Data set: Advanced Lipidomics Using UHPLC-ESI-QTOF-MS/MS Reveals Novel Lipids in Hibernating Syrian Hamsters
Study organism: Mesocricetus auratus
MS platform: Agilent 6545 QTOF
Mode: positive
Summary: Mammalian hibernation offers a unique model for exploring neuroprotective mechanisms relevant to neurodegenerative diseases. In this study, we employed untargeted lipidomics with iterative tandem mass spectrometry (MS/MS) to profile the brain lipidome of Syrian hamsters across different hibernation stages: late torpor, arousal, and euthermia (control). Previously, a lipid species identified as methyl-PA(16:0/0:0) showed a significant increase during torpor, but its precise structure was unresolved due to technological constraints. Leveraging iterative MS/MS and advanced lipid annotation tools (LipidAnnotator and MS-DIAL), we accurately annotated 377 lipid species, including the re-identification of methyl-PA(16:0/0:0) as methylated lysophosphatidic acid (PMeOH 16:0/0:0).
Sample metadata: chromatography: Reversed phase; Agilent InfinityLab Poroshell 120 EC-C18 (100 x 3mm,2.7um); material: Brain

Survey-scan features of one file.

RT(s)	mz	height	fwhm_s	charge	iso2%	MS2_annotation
52	217.155	1.5e4	4	-	-
52	215.139	1.0e4	4	-	-
52	271.165	3.2e3	5	-	-
52	174.149	2.6e3	4	-	-
52	244.190	1.9e3	4	-	-
55	184.073	1.1e4	25	1	-
55	231.170	9.7e3	4	-	-
55	284.197	2.9e3	6	-	-
56	425.264	2.0e3	9	-	-
58	369.275	2.7e3	10	-	-
59	245.186	6.4e3	4	-	-
59	293.211	2.6e3	13	-	-
59	311.222	2.1e3	9	1	-
59	439.279	1.9e3	12	-	-
63	175.119	1.4e4	33	-	-
63	357.275	3.5e3	8	1	-	C19H37N2O4+
63	373.269	2.4e3	16	1	-
64	473.266	4.9e5	5	1	4
64	415.212	6.2e4	5	1	4
64	432.239	2.7e4	4	1	-
64	384.310	2.9e3	6	-	-
64	489.297	2.6e3	5	-	-
65	119.089	8.1e3	211	-	-
65	259.202	3.0e3	5	-	-
68	340.259	4.1e3	228	-	-	C18H34N3O3+
69	371.290	1.4e4	6	1	-	C20H39N2O4+
69	387.285	6.7e3	15	1	-
71	369.275	5.1e3	5	1	-
71	194.118	2.5e3	199	-	-
73	538.350	5.5e3	11	1	-
73	478.292	3.6e3	7	1	-	LPE 18:2, C23H44NO7P [M+H]+
73	554.345	3.0e3	11	1	-
73	512.298	2.7e3	8	1	-
75	494.288	3.5e3	8	1	-	C23H45NO8P+
75	295.227	2.7e3	11	1	-
75	536.334	2.7e3	9	1	-
75	353.280	2.6e3	11	1	-
80	449.323	3.0e3	7	-	-
81	391.270	4.9e3	5	-	-
81	183.138	3.0e3	4	-	-
83	297.242	1.9e4	7	1	2	C18H33O3+
83	355.295	1.5e4	9	1	-
83	279.232	1.4e4	7	1	-	C18H31O2+
83	319.224	7.9e3	7	1	-	C18H32NaO3+
83	251.237	2.6e3	7	-	-
83	335.198	2.1e3	9	1	-
88	417.286	7.7e3	5	1	-
88	475.339	5.5e3	5	1	-
88	385.306	4.0e3	8	1	-
90	244.263	5.7e3	6	1	-
99	304.285	9.8e3	7	1	-
99	596.355	4.2e3	5	-	-
99	597.354	3.0e3	5	-	-
101	429.332	3.0e3	8	1	-
101	684.408	2.5e3	4	-	-
105	431.348	6.1e3	10	1	8
105	227.175	3.1e3	183	-	-	C12H23N2O2+
105	355.285	2.7e3	10	1	-
108	398.313	2.2e3	188	-	-
108	383.327	2.0e3	7	-	-
109	118.086	1.4e5	211	-	-
109	491.384	1.2e4	6	1	-
109	397.309	3.4e3	6	-	-
109	415.320	2.5e3	6	1	-
109	455.313	2.2e3	6	-	-
110	596.356	1.5e4	6	1	8
110	222.112	1.1e4	163	-	-	C12H16NO3+
110	128.107	2.4e3	498	-	-
112	433.331	5.9e3	5	1	-	C27H45O4+
112	473.324	3.3e3	5	-	-
113	610.372	2.7e4	5	1	6	C29H57NO10P+
114	224.128	2.2e4	204	1	-
114	267.232	2.2e3	21	-	-	C17H31O2+
116	419.301	6.0e3	5	-	-
116	477.355	4.7e3	5	1	-
116	652.417	3.9e3	5	1	-	C32H63NO10P+
116	453.343	2.6e3	212	-	-
118	554.309	5.5e3	7	-	-
118	494.324	3.0e3	8	1	-
118	622.371	1.9e3	6	-	-
120	638.402	4.9e3	7	1	-
120	568.324	3.2e3	5	1	-
121	315.264	2.2e4	5	1	-
121	636.386	3.2e3	7	1	-
124	666.434	6.1e3	5	1	-
125	491.384	7.7e3	5	1	-
127	288.290	3.5e4	6	1	-
127	652.418	1.4e4	6	1	-	C32H63NO10P+
129	465.355	9.5e3	7	1	-
129	407.301	6.4e3	7	1	-
129	433.329	3.7e3	7	1	-
132	343.303	6.5e3	5	-	-
132	272.294	2.8e3	7	1	-
133	666.434	1.7e4	5	1	7
133	626.329	6.7e3	8	1	-
135	341.280	2.6e4	8	-	-
135	680.448	2.2e3	5	-	-
140	922.010	1.2e4	497	-	-
140	433.317	5.3e3	7	1	-
140	459.343	2.8e3	7	1	-
141	491.371	9.9e3	7	1	6
143	473.373	1.2e4	5	1	6
143	415.321	3.4e3	7	1	-
143	680.449	3.0e3	5	1	-
144	368.316	2.5e4	6	1	3	C22H42NO3+
144	483.319	9.0e3	5	1	-
144	407.255	6.9e3	5	-	-
144	625.383	2.3e3	5	1	-
144	475.339	2.2e3	6	1	-
145	496.340	5.7e4	5	1	4	LPC 16:0, C24H50NO7P [M+H]+
145	400.342	7.7e3	5	1	-	CAR 16:0, C23H45NO4 [M+H]+
145	505.398	3.9e3	8	-	-
145	402.357	3.2e3	13	-	-
145	518.321	2.6e3	5	-	-
150	329.280	7.1e4	5	1	2
150	288.290	4.1e4	7	1	-
150	446.358	1.9e3	4	-	-
152	454.293	4.9e3	5	-	-	LPE 16:0, C21H44NO7P [M+H]+
153	580.361	9.9e3	5	1	17
153	509.334	5.5e3	6	1	-
153	694.464	3.3e3	7	1	-
153	433.271	2.4e3	5	-	-
154	594.376	1.0e4	6	1	7
156	426.357	5.5e3	6	1	-	C25H48NO4+
156	412.389	4.3e3	5	1	-
156	670.392	1.9e3	5	-	-
157	496.341	3.0e5	5	1	4
157	522.356	2.5e4	6	-	-	C26H53NO7P+
157	554.393	2.1e4	5	1	-
157	518.322	1.9e4	5	1	5	LPC 16:0, C24H50NO7P [M+Na]+
157	104.107	3.9e3	6	-	-
157	428.383	3.0e3	13	1	-
157	923.012	2.3e3	489	-	-
157	538.314	2.3e3	6	-	-
158	624.387	9.9e3	6	1	-	C30H59NO10P+
162	638.403	1.7e4	5	1	6
162	410.374	5.4e3	6	1	-
162	696.455	2.3e3	4	1	-
162	660.385	2.2e3	5	1	-
163	480.309	3.3e4	6	1	4	LPE 18:1, C23H46NO7P [M+H]+
163	454.293	1.5e4	5	1	-	LPE 16:0, C21H44NO7P [M+H]+
163	502.290	5.0e3	6	1	-	C23H46NNaO7P+
163	472.375	2.5e3	9	1	14
163	476.274	2.5e3	5	-	-
164	355.296	8.4e4	9	1	2
164	622.407	2.1e3	15	1	-
165	392.282	2.2e3	5	-	-
168	522.356	6.2e4	6	1	4	LPC 18:1, C26H52NO7P [M+H]+
168	544.337	4.2e3	6	1	-	C26H52NO7P [M+Na]+
168	580.408	3.8e3	6	1	-
168	604.322	2.7e3	5	1	-
169	582.340	1.3e4	5	-	-
169	596.356	1.2e4	5	1	-	C28H55NO10P+
169	618.337	2.5e3	5	1	-
170	610.335	4.6e3	6	1	-	C28H53NO11P+
170	636.423	3.8e3	12	1	-
170	646.407	3.0e3	6	1	27
171	343.296	2.9e4	8	1	2	C19H39N2O3+
173	480.309	1.7e4	5	1	-	LPE 18:1, C23H46NO7P [M+H]+
173	502.290	3.0e3	5	1	-
175	526.314	6.5e3	7	1	-
177	650.439	4.3e3	17	1	15
178	491.384	8.7e3	7	1	-
178	300.289	4.6e3	5	-	-	C18H38NO2+
179	455.313	7.3e3	7	1	29	C27H44NaO4+
179	433.331	5.9e3	8	1	-
179	415.320	2.0e3	7	-	-
181	316.321	3.2e4	5	1	3	C19H42NO2+
181	493.386	1.6e4	5	1	-
181	435.333	8.4e3	7	1	-
181	660.423	4.2e3	5	1	15
181	461.361	3.3e3	7	-	-
182	475.389	3.6e3	4	1	-
182	417.336	3.3e3	5	1	-
183	467.384	4.2e3	5	-	-
183	694.465	2.6e3	7	1	-
183	468.389	2.1e3	9	-	-
185	370.332	3.2e4	5	1	4	C22H44NO3+
185	371.101	4.2e3	5	-	-
185	554.176	3.1e3	5	1	-
185	438.297	2.6e3	4	-	-
185	428.384	2.0e3	8	1	-
185	477.355	1.9e3	7	-	-
186	676.382	2.8e3	7	1	17
187	609.388	2.0e3	11	-	-
190	326.305	3.9e3	8	-	-	C20H40NO2+
191	300.289	5.4e3	6	-	-
193	511.351	7.7e3	6	-	-
194	416.348	3.0e3	6	-	-
196	417.337	3.1e3	10	-	-
197	524.371	5.6e3	6	-	-	C26H55NO7P+
197	428.374	4.0e3	6	1	-
197	430.389	2.2e3	82	1	-
200	491.384	1.7e4	5	1	6
200	415.320	7.2e3	5	1	-	C27H43O3+
200	455.313	5.4e3	5	1	-
200	397.310	2.6e3	5	-	-
200	412.389	2.1e3	8	1	-
202	357.312	9.0e4	7	1	3
202	326.305	7.0e3	7	1	-	NAE 18:1, C20H39NO2 [M+H]+
